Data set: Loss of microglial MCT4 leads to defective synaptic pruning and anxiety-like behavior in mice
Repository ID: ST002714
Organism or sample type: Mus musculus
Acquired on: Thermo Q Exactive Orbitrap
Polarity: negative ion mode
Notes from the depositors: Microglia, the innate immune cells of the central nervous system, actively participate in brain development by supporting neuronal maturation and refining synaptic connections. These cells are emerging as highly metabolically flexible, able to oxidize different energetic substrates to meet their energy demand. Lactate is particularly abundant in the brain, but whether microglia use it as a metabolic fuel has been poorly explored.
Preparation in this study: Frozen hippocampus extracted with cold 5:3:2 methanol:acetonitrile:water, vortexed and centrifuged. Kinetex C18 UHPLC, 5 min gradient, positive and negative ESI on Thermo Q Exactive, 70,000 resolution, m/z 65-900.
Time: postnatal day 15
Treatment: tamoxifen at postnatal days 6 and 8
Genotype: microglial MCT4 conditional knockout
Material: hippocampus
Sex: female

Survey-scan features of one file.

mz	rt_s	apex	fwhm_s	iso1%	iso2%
91.012	131	8.1e3	12	-	-
342.176	131	7.3e3	15	-	-
140.009	131	6.7e3	11	-	-
124.998	131	5.0e3	7	-	-
269.212	131	1.6e4	3	-	-
375.318	131	8.1e3	58	-	-
140.045	131	7.1e3	11	-	-
116.024	133	9.2e4	12	7	-
118.003	133	8.8e4	8	-	-
117.019	133	8.5e4	5	-	-
159.030	133	8.5e4	5	-	-
145.014	133	7.3e4	6	-	-
132.019	133	7.1e4	5	-	-
143.035	133	6.3e4	6	-	-
104.024	133	6.1e4	12	-	-
170.046	133	5.8e4	6	-	-
133.014	133	5.7e4	6	-	-
155.035	133	5.3e4	6	-	-
161.046	133	5.1e4	9	-	-
107.024	133	4.8e4	12	-	-
135.030	133	4.4e4	9	-	-
146.035	133	4.4e4	9	-	-
94.003	133	4.3e4	9	-	-
103.016	133	4.1e4	2	-	-
174.041	133	4.0e4	8	-	-
156.030	133	4.0e4	6	-	-
66.008	133	3.7e4	13	-	-
102.008	133	3.6e4	5	-	-
184.062	133	3.5e4	9	-	-
158.046	133	3.5e4	15	-	-
149.046	133	3.3e4	15	-	-
142.040	133	3.1e4	6	-	-
136.014	133	3.1e4	8	-	-
65.997	133	3.0e4	9	-	-
133.998	133	2.9e4	5	-	-
186.041	133	2.9e4	8	-	-
163.025	133	2.8e4	9	-	-
150.030	133	2.7e4	9	-	-
138.030	133	2.7e4	9	-	-
172.025	133	2.6e4	6	-	-
119.035	133	2.6e4	12	-	-
123.019	133	2.6e4	9	-	-
198.041	133	2.6e4	3	-	-
157.014	133	2.4e4	3	-	-
98.023	133	2.3e4	16	-	-
196.062	133	2.3e4	9	-	-
146.046	133	2.3e4	15	-	-
128.011	133	2.2e4	4	-	-
144.043	133	2.2e4	6	-	-
188.057	133	2.1e4	9	-	-
185.046	133	2.0e4	5	-	-
175.061	133	2.0e4	17	-	-
132.030	133	1.9e4	5	-	-
135.019	133	1.9e4	9	-	-
111.018	133	1.8e4	10	-	-
175.025	133	1.8e4	6	-	-
144.030	133	1.7e4	8	-	-
200.057	133	1.7e4	9	-	-
209.057	133	1.6e4	3	-	-
121.039	133	1.6e4	15	-	-
183.041	133	1.6e4	4	-	-
151.025	133	1.5e4	9	-	-
197.057	133	1.5e4	10	-	-
195.042	133	1.5e4	3	-	-
162.030	133	1.4e4	4	-	-
162.041	133	1.4e4	6	-	-
79.016	133	1.4e4	5	-	-
160.050	133	1.4e4	12	-	-
98.011	133	1.3e4	9	-	-
154.027	133	1.3e4	5	-	-
146.022	133	1.2e4	8	-	-
189.041	133	1.2e4	9	-	-
125.034	133	1.1e4	10	-	-
190.036	133	1.1e4	9	-	-
128.024	133	1.1e4	4	-	-
187.025	133	1.0e4	8	-	-
104.011	133	1.0e4	9	-	-
114.008	133	1.0e4	9	-	-
207.042	133	9.7e3	5	-	-
169.038	133	9.6e3	9	-	-
185.057	133	9.5e3	15	-	-
194.046	133	9.3e3	5	-	-
221.058	133	9.1e3	4	-	-
148.025	133	9.1e3	9	-	-
160.038	133	8.9e3	8	-	-
96.019	133	8.8e3	9	-	-
237.089	133	8.7e3	23	-	-
105.032	133	8.4e3	9	-	-
172.038	133	8.4e3	4	-	-
169.026	133	8.3e3	3	-	-
156.019	133	8.3e3	7	-	-
211.037	133	8.2e3	8	-	-
85.003	133	7.9e3	11	-	-
158.022	133	7.8e3	3	-	-
133.027	133	7.7e3	7	-	-
174.030	133	7.7e3	9	-	-
119.047	133	7.6e3	19	-	-
214.036	133	7.6e3	4	-	-
171.041	133	7.6e3	8	-	-
191.056	133	7.5e3	9	-	-
210.041	133	7.0e3	5	-	-
100.002	133	6.9e3	14	-	-
200.021	133	6.7e3	5	-	-
105.008	133	6.5e3	9	-	-
188.020	133	6.5e3	5	-	-
167.020	133	6.5e3	7	-	-
109.998	133	6.3e3	11	-	-
241.084	133	6.3e3	8	-	-
152.045	133	6.2e3	11	-	-
176.020	133	6.2e3	6	-	-
199.061	133	6.2e3	10	-	-
215.068	133	6.1e3	7	-	-
239.068	133	5.7e3	4	-	-
174.066	133	5.6e3	7	-	-
201.052	133	5.1e3	5	-	-
112.998	133	5.0e3	12	-	-
129.044	133	4.9e3	10	-	-
597.367	133	4.8e3	10	-	-
187.037	133	3.9e3	7	-	-
185.154	133	2.6e4	2	-	-
375.273	133	8.1e3	17	-	-
579.357	133	5.6e3	13	-	-
226.084	133	4.7e3	9	-	-
149.993	133	4.0e3	8	-	-
297.243	134	1.9e4	4	-	-
227.068	134	7.7e3	9	-	-
204.052	134	6.6e3	8	-	-
100.014	134	5.9e3	7	-	-
123.006	134	5.9e3	8	-	-
154.040	134	5.8e3	3	-	-
236.069	134	4.8e3	5	-	-
65.013	134	4.3e4	16	-	-
164.045	134	1.1e4	14	-	-
67.029	134	8.9e3	17	-	-
81.044	134	8.4e3	16	-	-
214.073	134	7.4e3	19	-	-
111.055	134	4.6e3	8	-	-
173.057	134	4.1e3	3	-	-
139.050	134	3.8e3	7	-	-
240.100	134	3.7e3	6	-	-
91.029	135	8.7e4	10	-	-
883.533	135	8.1e4	5	48	17
109.039	135	8.1e4	7	-	-
118.040	135	7.6e4	14	-	-
124.050	135	7.0e4	13	-	-
121.051	135	6.8e4	13	6	-
147.066	135	4.7e4	15	-	-
159.066	135	4.5e4	13	-	-
171.067	135	4.2e4	15	11	-
95.024	135	3.7e4	13	-	-
136.050	135	3.5e4	17	-	-
186.078	135	3.4e4	15	12	-
82.028	135	3.3e4	10	-	-
163.061	135	3.2e4	15	-	-
148.050	135	3.2e4	16	-	-
105.044	135	3.1e4	13	-	-
144.055	135	2.9e4	14	-	-
110.034	135	2.9e4	13	-	-
82.039	135	2.8e4	13	-	-
68.013	135	2.6e4	13	-	-
857.518	135	2.5e4	6	59	-
138.066	135	2.4e4	10	-	-
150.066	135	2.2e4	16	-	-
198.078	135	2.1e4	14	-	-
173.082	135	2.0e4	16	-	-
146.071	135	2.0e4	16	-	-
161.082	135	1.9e4	18	-	-
213.089	135	1.8e4	12	-	-
96.055	135	1.8e4	8	-	-
200.093	135	1.8e4	5	-	-
134.071	135	1.7e4	11	-	-
160.062	135	1.5e4	15	-	-
149.009	135	1.5e4	4	-	-
225.089	135	1.5e4	7	-	-
80.024	135	1.4e4	10	-	-
174.077	135	1.3e4	13	-	-
108.055	135	1.3e4	13	-	-
135.066	135	1.2e4	14	-	-
162.066	135	1.1e4	13	-	-
210.078	135	1.1e4	13	-	-
177.077	135	1.1e4	15	-	-
79.029	135	1.1e4	19	-	-
212.093	135	1.1e4	11	-	-
94.040	135	1.0e4	12	-	-
202.073	135	1.0e4	13	-	-
119.060	135	9.1e3	16	-	-
199.073	135	8.8e3	13	-	-
239.105	135	8.8e3	12	-	-
227.104	135	8.2e3	12	-	-
190.072	135	7.7e3	16	-	-
162.077	135	7.7e3	7	-	-
178.061	135	7.3e3	8	-	-
216.088	135	7.1e3	15	-	-
252.100	135	7.0e3	15	-	-
176.057	135	6.8e3	17	-	-
148.062	135	6.5e3	8	-	-
93.044	135	6.1e3	9	-	-
187.073	135	6.0e3	13	-	-
204.088	135	5.3e3	14	-	-
224.094	135	5.2e3	8	-	-
